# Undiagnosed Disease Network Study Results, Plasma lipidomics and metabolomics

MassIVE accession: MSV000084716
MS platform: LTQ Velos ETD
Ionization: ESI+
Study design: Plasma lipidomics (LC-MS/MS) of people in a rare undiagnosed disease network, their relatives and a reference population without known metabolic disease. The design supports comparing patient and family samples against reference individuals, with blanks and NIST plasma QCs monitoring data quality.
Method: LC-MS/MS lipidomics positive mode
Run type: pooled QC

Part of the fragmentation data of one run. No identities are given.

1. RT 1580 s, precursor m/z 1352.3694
281.0327 34
325.0059 28
341.0543 61
354.9872 84
356.0218 47
357.0469 30
429.0580 100
430.1492 45
431.0381 34
503.1711 38

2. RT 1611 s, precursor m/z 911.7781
910.6613 100
910.9303 5
911.1083 1
911.2804 1
911.3547 1
911.6621 87
911.9399 2
912.1990 1

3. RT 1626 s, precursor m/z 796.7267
496.4220 56
497.4289 48
521.4397 28
522.4518 86
523.4406 100
524.4460 38
525.4312 37
550.4885 52
551.4583 62
579.4955 37

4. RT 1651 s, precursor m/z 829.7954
523.4818 39
569.9064 10
570.5692 100
812.7720 5

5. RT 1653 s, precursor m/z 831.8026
523.4554 11
524.4383 33
525.4288 35
549.4282 8
570.6134 27
571.5373 84
572.5010 100
575.4443 16
577.4728 7
814.6847 9

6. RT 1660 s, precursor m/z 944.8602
264.9521 15
601.7547 10
614.5710 10
662.5762 13
899.0485 11
901.7590 10
926.2802 30
927.0099 100
928.0121 16
944.8505 85

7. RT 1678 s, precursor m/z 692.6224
369.3415 48
370.4218 100
371.3649 71
633.1994 5
674.5978 14
675.6423 47

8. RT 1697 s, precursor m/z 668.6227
369.3479 37
370.3130 100
371.3067 75
651.4579 7

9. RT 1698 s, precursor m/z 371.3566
162.0541 45
234.1935 39
244.1989 100
245.1797 51
258.2291 57
259.2332 46
260.2117 64
261.2308 39
274.2294 46
288.2534 53

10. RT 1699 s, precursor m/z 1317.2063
890.4974 14
1081.9917 26
1098.0674 14
1228.4509 17
1255.5720 12
1263.8967 12
1267.6981 20
1299.1198 61
1299.9656 100
1307.1803 14

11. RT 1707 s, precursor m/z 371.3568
136.1298 56
162.0869 66
234.2204 60
244.1888 100
245.2007 63
258.2316 64
259.2233 56
260.2408 61
288.2482 52
289.2619 73

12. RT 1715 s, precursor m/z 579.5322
123.0070 7
137.0563 10
165.0961 6
221.1910 6
239.2188 42
249.2519 7
265.2352 15
266.2615 15
267.2589 29
579.5258 100

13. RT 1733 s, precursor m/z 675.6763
305.2386 60
306.2450 100
307.2281 38
369.3331 25
657.5925 6

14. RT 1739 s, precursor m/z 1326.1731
674.6102 38
903.6389 22
1069.6232 35
1249.9960 49
1266.6886 38
1269.0619 30
1291.3124 100
1295.9111 73
1308.1429 31
1313.9075 41

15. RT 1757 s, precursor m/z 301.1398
137.1247 23
163.1518 24
193.1074 40
223.0965 20
240.1889 66
241.1466 22
243.1198 19
245.2043 65
283.0968 100
283.8646 21

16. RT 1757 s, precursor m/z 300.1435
70.0800 17
168.1546 24
212.2043 15
238.8739 13
240.1567 25
245.0605 17
268.1545 30
272.1094 16
282.1885 54
283.1614 100

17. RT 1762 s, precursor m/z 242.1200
169.1052 27
182.1227 100
182.9826 13
183.9572 14
196.0372 15
200.0930 34
206.1161 12
223.1773 11
224.1403 78
225.0724 42

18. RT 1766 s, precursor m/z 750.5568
321.0854 25
322.2117 17
620.3691 19
665.2377 18
690.4686 54
691.3971 33
692.3266 62
714.8361 23
732.3724 100
733.4114 33

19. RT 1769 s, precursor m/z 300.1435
79.9423 12
124.0200 11
138.1025 9
180.1117 26
212.1670 27
240.1830 25
245.0760 13
258.9608 13
282.1550 99
283.2728 100

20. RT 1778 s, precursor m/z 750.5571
614.0993 22
626.5679 22
663.4492 42
665.0692 22
690.4271 60
691.4592 36
692.4671 35
715.1240 24
732.5590 100
733.5583 47

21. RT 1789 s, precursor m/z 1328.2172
675.6168 100
965.8470 11
993.8481 11
1191.6790 9
1240.1433 9
1267.9601 16
1270.1158 10
1291.8907 17
1309.8383 11
1311.0520 14

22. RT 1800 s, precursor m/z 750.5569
614.0739 50
663.3822 44
665.3115 63
690.3771 66
692.3231 62
714.4886 26
715.6452 32
731.7267 30
732.5881 100
733.4425 61

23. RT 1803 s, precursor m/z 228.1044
111.0880 17
168.0593 76
169.0939 35
170.0132 56
182.1554 29
186.1176 20
187.0350 23
192.2021 41
210.0621 100
211.1457 53

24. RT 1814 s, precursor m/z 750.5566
614.0671 18
663.3606 15
665.3667 18
690.2964 25
691.2737 12
692.3499 38
731.7687 13
732.6028 50
733.6216 17
750.5623 100

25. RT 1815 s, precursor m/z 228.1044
152.1873 21
168.0151 81
169.1767 63
170.0671 71
186.1195 29
186.9923 26
192.2400 77
193.1935 32
210.1039 100
211.0917 86

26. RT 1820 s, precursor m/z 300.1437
90.1066 44
97.0985 30
168.1405 52
209.0212 66
215.0491 88
239.2419 42
242.0735 77
256.2376 28
282.3035 100
283.2345 89

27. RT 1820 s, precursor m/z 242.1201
98.1374 8
168.0741 11
169.0515 10
182.0129 100
183.0747 12
196.2316 18
199.2532 7
200.1547 14
224.1534 76
225.1816 19

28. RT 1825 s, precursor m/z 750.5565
303.1922 100
385.2157 18
663.4727 31
665.2621 44
690.5082 36
692.4551 53
714.5226 27
731.7657 35
732.6091 81
733.5621 24

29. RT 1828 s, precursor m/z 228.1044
111.9591 10
140.1253 10
167.9494 60
169.0318 16
170.0849 39
182.1911 12
186.9096 23
192.1825 17
210.1781 100
211.0520 32

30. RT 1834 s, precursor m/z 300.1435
101.1150 20
137.0188 28
179.0328 23
240.1573 100
241.1225 43
258.2178 18
265.2361 63
280.8356 26
282.3337 45
283.3280 76
